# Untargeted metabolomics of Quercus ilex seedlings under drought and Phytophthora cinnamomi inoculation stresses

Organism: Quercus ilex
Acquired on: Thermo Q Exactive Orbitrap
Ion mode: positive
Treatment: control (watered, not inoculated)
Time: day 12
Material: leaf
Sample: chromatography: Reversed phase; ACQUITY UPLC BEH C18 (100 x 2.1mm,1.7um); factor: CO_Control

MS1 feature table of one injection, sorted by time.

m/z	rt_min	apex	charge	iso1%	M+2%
517.3700	10.31	4.2e6	1	26	-
561.3961	10.31	2.4e6	1	31	-
468.3884	10.31	2.2e6	1	31	-
278.1452	10.32	4.2e6	2	30	-
188.1276	10.32	2.6e6	-	-	-
368.2188	10.32	2.5e6	1	23	-
512.4146	10.32	2.3e6	1	31	-
285.2897	10.32	2.1e6	-	-	-
210.1096	10.32	2.0e6	-	-	-
424.3622	10.32	1.8e6	1	18	-
534.3626	10.32	1.6e6	1	26	-
172.1327	10.32	1.0e7	1	9	-
194.1147	10.32	6.8e6	1	12	-
165.1120	10.32	2.5e6	-	-	-
187.1324	10.32	2.0e6	-	-	-
109.1009	10.32	2.0e6	-	-	-
306.2398	10.32	1.7e6	-	-	-
507.4874	10.33	5.6e6	1	42	-
237.2208	10.33	3.9e6	1	21	-
344.2164	10.33	3.2e6	1	22	-
322.2222	10.33	1.7e6	-	-	-
219.2101	10.33	1.5e6	-	-	-
406.1869	10.33	1.4e6	-	-	-
292.2031	10.33	7.1e6	1	20	9
677.3704	10.34	4.2e6	1	35	8
104.1067	10.34	4.5e6	-	-	-
520.3386	10.34	2.7e6	1	31	-
347.1714	10.34	1.8e6	2	35	-
279.6463	10.34	1.6e6	2	27	-
542.3205	10.34	1.6e6	-	-	-
333.2393	10.35	4.0e6	1	20	-
329.2443	10.35	1.9e6	1	23	-
313.1767	10.36	4.6e6	1	19	-
302.2447	10.36	2.7e6	1	16	-
277.2132	10.36	1.7e6	-	-	-
179.0699	10.36	1.4e6	-	-	-
325.2342	10.37	4.2e6	1	20	9
370.2944	10.37	1.6e6	-	-	-
326.1995	10.37	1.4e6	1	22	-
353.2677	10.38	3.0e6	1	28	-
391.2236	10.38	2.3e6	1	21	-
437.2202	10.38	1.4e6	1	23	-
425.2865	10.38	3.4e6	1	26	-
253.2132	10.39	6.6e6	1	14	-
367.2810	10.39	3.0e6	1	24	-
278.1452	10.40	1.9e6	2	40	-
376.3178	10.40	7.5e6	1	24	-
374.3021	10.40	6.2e6	1	22	-
336.3254	10.40	1.8e6	1	28	-
745.4118	10.41	1.6e6	-	-	-
315.2524	10.41	4.0e6	1	19	-
335.2549	10.41	2.8e6	1	23	-
275.2576	10.41	2.4e6	1	24	-
341.2655	10.42	1.2e7	1	20	-
497.3591	10.43	7.6e6	1	31	5
385.2916	10.43	7.1e6	1	23	-
677.3707	10.43	7.0e6	1	33	8
429.3177	10.43	5.9e6	1	23	-
473.3439	10.43	4.2e6	1	26	-
347.1715	10.43	2.2e6	2	36	-
331.2836	10.43	1.5e6	1	19	-
517.3700	10.43	2.7e6	1	27	-
679.4166	10.43	2.6e6	1	43	-
561.3962	10.43	2.0e6	1	25	-
465.2814	10.43	1.7e6	1	30	-
90.9764	10.44	9.1e6	-	-	-
357.2029	10.45	5.3e6	1	22	-
309.2393	10.45	1.9e6	1	16	-
335.2912	10.45	1.4e6	-	-	-
487.2301	10.45	1.4e6	-	-	-
125.9860	10.45	9.1e6	-	-	-
267.2288	10.45	1.5e6	-	-	-
479.3485	10.45	1.4e6	1	33	-
425.3768	10.46	8.2e6	1	28	-
559.5186	10.48	1.1e7	1	34	7
581.5005	10.48	1.1e7	1	40	7
370.2320	10.48	8.1e6	1	20	-
245.2258	10.48	4.6e6	1	24	-
311.3051	10.48	3.9e6	1	20	-
348.2377	10.48	3.7e6	1	24	13
325.3204	10.48	3.2e6	1	29	-
299.2365	10.48	2.0e6	2	38	-
580.3961	10.48	2.0e6	1	41	-
438.2191	10.48	1.9e6	-	-	-
184.1692	10.48	1.8e6	-	-	-
75.5601	10.48	1.8e6	-	-	-
432.2025	10.48	2.0e6	1	29	-
339.3367	10.48	1.9e6	-	-	-
198.1849	10.48	1.5e6	-	-	-
380.1870	10.48	1.4e6	-	-	-
311.2549	10.49	8.6e6	1	17	-
829.5056	10.49	1.9e6	1	54	-
125.9860	10.50	9.0e6	-	-	-
394.3519	10.50	2.9e6	1	25	-
280.6544	10.50	2.0e6	-	-	-
350.3256	10.50	1.7e6	1	27	-
377.3252	10.50	1.6e6	1	24	-
619.4379	10.50	1.6e6	1	29	-
351.2495	10.50	1.4e6	-	-	-
487.3595	10.51	9.9e6	1	30	5
531.3857	10.51	5.3e6	1	29	-
575.4117	10.51	2.9e6	1	35	-
522.3544	10.51	2.8e6	1	28	-
438.3780	10.51	2.5e6	1	25	-
526.4303	10.51	2.2e6	1	31	-
544.3362	10.51	2.0e6	1	28	-
570.4563	10.51	1.5e6	1	32	-
482.4041	10.51	2.8e6	1	31	-
277.2133	10.51	2.5e6	1	21	-
104.1067	10.52	1.1e7	1	5	-
497.3593	10.52	2.8e6	1	26	-
326.2449	10.52	2.0e6	1	22	-
377.2654	10.52	8.8e6	1	23	-
496.3387	10.52	4.7e6	1	26	-
518.3205	10.52	2.8e6	1	23	-
267.6465	10.52	2.4e6	2	29	-
349.2705	10.53	4.9e6	1	20	-
352.2152	10.54	3.0e6	1	18	-
616.5264	10.54	2.0e6	1	44	-
306.2189	10.54	1.8e6	-	-	-
346.3309	10.54	1.6e6	-	-	-
325.2344	10.54	1.4e6	-	-	-
399.2409	10.54	9.5e6	1	23	-
353.2445	10.54	8.5e6	1	22	8
315.2888	10.54	5.9e6	1	21	-
405.2579	10.54	5.4e6	1	22	-
265.2521	10.54	4.1e6	1	20	-
604.5264	10.54	2.7e6	1	43	-
651.5521	10.54	2.7e6	1	48	-
615.4219	10.54	1.9e6	1	43	-
360.3465	10.54	1.5e6	1	27	-
332.3152	10.54	1.5e6	-	-	-
247.2414	10.54	1.4e6	-	-	-
439.3562	10.55	5.3e6	1	31	-
501.3542	10.55	2.9e6	1	28	-
441.3720	10.55	6.9e6	1	31	5
423.3612	10.55	1.9e6	1	31	-
541.3337	10.56	5.0e6	1	36	18
337.3067	10.57	8.8e6	1	21	-
441.2816	10.57	1.4e6	1	25	-
515.3180	10.58	3.6e6	1	26	-
339.2499	10.58	1.9e6	-	-	-
301.2134	10.59	1.4e6	-	-	-
317.1782	10.59	1.1e7	1	20	-
256.2630	10.59	9.8e6	1	18	-
323.1951	10.59	6.2e6	1	18	-
301.2006	10.59	2.2e6	1	20	-
363.1835	10.59	1.8e6	1	21	-
393.2392	10.59	1.7e6	1	23	-
317.1144	10.59	1.6e6	1	18	-
90.9764	10.60	1.1e7	-	-	-
104.1067	10.60	4.5e6	-	-	-
522.3545	10.60	2.2e6	1	27	-
544.3362	10.60	1.5e6	1	28	-
497.3591	10.61	2.5e6	1	37	-
306.2785	10.62	2.0e6	1	22	-
328.2605	10.63	7.3e6	1	22	-
322.2711	10.63	2.2e6	1	19	-
140.0679	10.63	1.5e6	-	-	-
479.3486	10.63	3.8e6	1	33	-
439.3562	10.64	3.9e6	1	30	-
541.3342	10.64	2.4e6	1	34	-
75.0439	10.65	1.1e7	-	-	-
74.0962	10.65	8.1e6	-	-	-
90.9764	10.65	1.1e7	-	-	-
533.5006	10.65	1.0e7	1	34	6
340.2152	10.65	8.0e6	1	19	-
102.1275	10.65	5.2e6	-	-	-
294.2189	10.65	4.4e6	1	26	-
207.1739	10.65	2.4e6	1	16	-
511.5188	10.65	1.5e6	1	33	-
335.2549	10.66	2.1e6	1	23	-
162.9912	10.66	1.9e6	-	-	-
736.6202	10.66	1.4e6	1	56	-
441.3719	10.67	8.2e6	1	33	-
423.3612	10.67	6.2e6	1	31	-
376.3178	10.67	2.5e6	1	26	-
549.3517	10.67	1.4e6	1	37	-
497.3383	10.67	1.4e6	1	36	-
457.3665	10.67	1.4e6	1	32	-
543.3346	10.68	5.8e6	1	31	7
325.2707	10.69	4.8e6	1	22	-
90.9764	10.69	1.1e7	-	-	-
413.3228	10.70	9.8e6	1	23	4
457.3490	10.70	7.1e6	1	25	-
353.2654	10.70	3.9e6	1	21	-
184.9729	10.70	1.9e6	-	-	-
545.4011	10.70	1.9e6	1	27	-
395.2760	10.70	1.5e6	1	27	-
408.3674	10.70	1.4e6	-	-	-
369.2967	10.70	1.1e7	1	23	3
125.9860	10.70	9.4e6	-	-	-
501.3750	10.70	3.5e6	1	31	-
290.2447	10.71	4.2e6	1	17	-
268.2633	10.71	3.5e6	-	-	-
79.0751	10.72	3.0e6	-	-	-
382.2026	10.72	3.5e6	1	19	69
149.0229	10.72	3.4e6	-	-	-
265.2519	10.73	1.1e7	1	23	-
301.2521	10.73	8.6e6	2	50	-
313.3202	10.73	6.1e6	1	18	-
441.8877	10.73	5.9e6	2	54	-
647.5019	10.73	5.6e6	1	41	7
350.2530	10.73	4.9e6	1	25	17
440.2351	10.73	4.5e6	1	22	-
434.2181	10.73	4.1e6	1	23	-
382.2791	10.73	4.0e6	1	33	-
76.0639	10.73	3.4e6	-	-	-
247.2415	10.73	2.8e6	-	-	-
325.3213	10.73	2.8e6	-	-	-
70.5685	10.73	2.6e6	-	-	-
390.1974	10.73	2.4e6	-	-	-
502.2053	10.73	2.2e6	1	21	-
582.5235	10.73	1.4e6	2	86	-
73.2394	10.73	1.4e6	-	-	-
582.4117	10.73	2.3e6	1	39	-
418.2020	10.73	2.0e6	1	29	-
361.2340	10.73	2.0e6	1	26	-
482.3822	10.73	1.4e6	-	-	-
327.3358	10.74	3.9e6	-	-	-
341.3523	10.74	3.2e6	1	38	-
356.2794	10.74	1.5e6	-	-	-
379.2811	10.76	6.6e6	1	24	-
162.9912	10.76	1.9e6	-	-	-
415.2359	10.76	1.6e6	1	25	-
496.2941	10.78	1.8e6	1	22	-
466.5337	10.80	1.8e6	1	37	-
319.1939	10.80	1.9e6	1	17	-
325.2108	10.80	1.6e6	-	-	-
308.2942	10.82	2.6e6	1	21	-
501.3750	10.82	1.7e6	1	38	-
330.2760	10.83	9.0e6	1	21	-
325.2707	10.83	3.3e6	1	22	-
413.3229	10.83	2.9e6	1	22	-
457.3490	10.83	2.1e6	1	30	13
395.2550	10.83	1.5e6	-	-	-
369.2968	10.83	3.6e6	1	20	-
292.2605	10.84	2.8e6	1	19	-
270.2785	10.84	1.4e6	1	19	-
408.3075	10.85	2.1e6	1	21	-
483.3800	10.86	1.5e6	1	37	-
185.0417	10.86	3.4e6	-	-	-
296.2943	10.89	2.3e6	1	22	-
318.2761	10.90	6.7e6	1	21	-
323.2550	10.90	1.4e6	-	-	-
305.2446	10.90	1.4e6	-	-	-
495.3797	10.91	1.8e6	1	34	-
408.3076	10.92	3.2e6	1	25	-
494.5648	10.92	1.2e7	1	38	6
306.2761	10.94	1.7e6	1	19	-
503.3696	10.97	1.5e6	1	30	-
625.5866	10.97	2.4e6	1	42	-
341.1994	10.97	1.6e6	-	-	-
437.3228	10.98	3.9e6	1	25	-
327.2200	10.98	3.4e6	1	18	-
481.3489	10.98	3.1e6	1	25	-
525.3751	10.98	2.0e6	1	28	-
350.3023	10.98	2.9e6	1	20	-
508.5806	10.98	1.4e6	1	37	-
306.2762	11.00	8.4e6	1	19	-
284.2943	11.00	3.7e6	1	22	-
467.2431	11.00	2.6e6	1	31	-
321.2095	11.02	1.5e6	-	-	-
353.2355	11.03	1.8e6	-	-	-
367.2149	11.03	1.7e6	1	18	-
162.9912	11.03	2.0e6	-	-	-
450.3569	11.04	2.2e6	1	30	-
803.5418	11.04	1.7e6	1	59	-
391.2835	11.04	1.3e7	1	22	-
332.2917	11.04	8.1e6	1	22	-
429.2392	11.04	6.0e6	1	22	-
149.0229	11.04	4.3e6	-	-	-
310.3098	11.04	3.1e6	1	24	-
371.3148	11.06	2.6e6	1	24	-
162.9912	11.08	1.9e6	-	-	-
381.2967	11.08	6.9e6	1	26	-
536.6118	11.09	1.7e6	1	41	-
481.2832	11.11	2.6e6	1	34	-
679.5471	11.18	4.7e6	1	48	12
125.9860	11.20	1.1e7	-	-	-
162.9912	11.20	1.9e6	-	-	-
355.2513	11.28	2.0e6	1	18	-
419.3147	11.30	3.5e6	1	33	-
457.2705	11.30	2.4e6	1	33	-
360.3229	11.32	6.9e6	1	25	-
338.3410	11.32	2.0e6	1	27	-
455.3122	11.37	2.9e6	1	31	-
149.0181	11.38	1.5e6	-	-	-
116.9817	11.41	1.4e6	-	-	-
116.9816	11.46	1.5e6	-	-	-
116.9816	11.47	1.5e6	-	-	-
217.0679	11.51	1.4e6	-	-	-
149.0177	11.52	1.4e6	-	-	-
603.5426	11.53	1.9e6	1	38	-
116.9818	11.54	1.4e6	-	-	-
469.3280	11.55	9.8e6	1	30	6
447.3447	11.56	1.6e6	1	32	-
362.3387	11.59	1.4e6	-	-	-
441.3329	11.61	3.7e6	1	27	-
116.9819	11.62	1.5e6	-	-	-
125.9860	11.68	1.2e7	-	-	-
116.9816	11.72	1.4e6	-	-	-
376.3542	11.74	1.5e6	-	-	-
149.0070	11.78	1.5e6	-	-	-
631.5736	11.80	8.9e6	1	42	9
149.0181	11.81	1.5e6	-	-	-
203.0522	11.83	1.3e7	-	-	-
116.9899	11.83	1.4e6	-	-	-
362.9256	11.83	2.6e6	-	-	-
149.0056	11.84	1.5e6	-	-	-
116.9814	11.88	1.5e6	-	-	-
149.0057	11.88	1.5e6	-	-	-
116.9816	11.99	1.6e6	-	-	-
149.0057	11.99	1.6e6	-	-	-
149.0180	12.01	1.4e6	-	-	-
149.0070	12.02	1.6e6	-	-	-
961.8025	12.03	5.2e6	1	59	25
569.3803	12.04	6.2e6	1	35	8
116.9818	12.04	1.6e6	-	-	-
492.4403	12.06	4.6e6	1	31	-
663.4525	12.06	2.3e6	1	49	-
685.4346	12.07	8.3e6	1	42	12
722.5263	12.07	2.6e6	1	53	-
116.9818	12.10	1.5e6	-	-	-
929.8243	12.11	3.3e6	1	67	18
149.0056	12.12	1.5e6	-	-	-
116.9812	12.17	1.4e6	-	-	-
116.9815	12.18	1.5e6	-	-	-
149.0181	12.19	1.7e6	-	-	-
173.9846	12.19	2.6e6	-	-	-
116.9901	12.19	1.5e6	-	-	-
430.9130	12.24	1.9e6	-	-	-
304.2994	12.24	2.0e6	1	22	-
149.0064	12.25	1.4e6	-	-	-
173.9846	12.26	2.3e6	-	-	-
424.8960	12.28	2.5e6	-	-	-
116.9900	12.29	1.4e6	-	-	-
149.0058	12.31	1.6e6	-	-	-
116.9822	12.36	1.4e6	-	-	-
356.9088	12.37	3.5e6	-	-	-
116.9900	12.37	1.4e6	-	-	-
116.9818	12.40	1.5e6	-	-	-
149.0175	12.43	1.5e6	-	-	-
116.9900	12.43	1.4e6	-	-	-
149.0070	12.47	1.4e6	-	-	-
149.0062	12.48	1.9e6	-	-	-
236.0711	12.49	2.3e6	-	-	-
149.0179	12.53	1.6e6	-	-	-
116.9900	12.53	1.5e6	-	-	-
149.0056	12.53	1.7e6	-	-	-
217.1041	12.54	1.4e6	-	-	-
281.0476	12.55	2.4e6	-	-	-
116.9815	12.55	1.8e6	-	-	-
362.8746	12.55	1.7e6	-	-	-
133.0023	12.58	3.0e6	-	-	-
164.9297	12.61	1.2e7	-	-	-
220.9341	12.61	9.9e6	-	-	-
202.1798	12.61	4.2e6	-	-	-
173.0781	12.61	5.5e6	-	-	-
294.9384	12.61	4.8e6	-	-	-
122.0962	12.62	2.6e6	-	-	-
149.0059	12.62	1.9e6	-	-	-
116.9819	12.62	1.8e6	-	-	-
288.9216	12.62	8.3e6	-	-	-
492.8834	12.63	1.6e6	-	-	-
129.0300	12.63	1.9e6	-	-	-
149.0176	12.63	1.7e6	-	-	-
300.9044	12.64	2.0e6	-	-	-
168.9955	12.67	1.9e6	-	-	-
174.0608	12.68	1.7e6	-	-	-
149.0182	12.68	1.6e6	-	-	-
116.9900	12.68	1.4e6	-	-	-
201.1192	12.68	1.4e6	-	-	-
163.0127	12.68	2.6e6	-	-	-
232.9170	12.68	2.6e6	-	-	-
107.0490	12.69	1.5e6	-	-	-
576.5343	12.70	1.6e6	1	47	-
548.5030	12.71	1.1e7	1	40	8
475.4139	12.71	2.5e6	1	31	-
560.5028	12.71	1.9e6	-	-	-
562.5190	12.71	1.5e6	1	49	-
130.1588	12.71	1.9e6	-	-	-
151.0448	12.72	4.5e6	-	-	-
167.0581	12.72	4.4e6	-	-	-
102.1275	12.74	9.5e6	1	9	-
149.0059	12.76	1.6e6	-	-	-
116.9815	12.76	1.5e6	-	-	-
294.8876	12.76	1.8e6	-	-	-
88.1119	12.81	7.2e6	-	-	-
149.0062	12.81	1.7e6	-	-	-
116.1431	12.82	2.2e6	-	-	-
158.1536	12.82	2.0e6	-	-	-
149.0178	12.82	1.6e6	-	-	-
551.4427	12.82	1.9e6	1	38	-
262.9066	12.82	1.7e6	-	-	-
116.9819	12.84	1.8e6	-	-	-
116.9817	12.85	1.6e6	-	-	-
211.1301	12.86	1.5e6	-	-	-
129.0520	12.87	6.9e6	-	-	-
226.9000	12.87	1.9e6	-	-	-
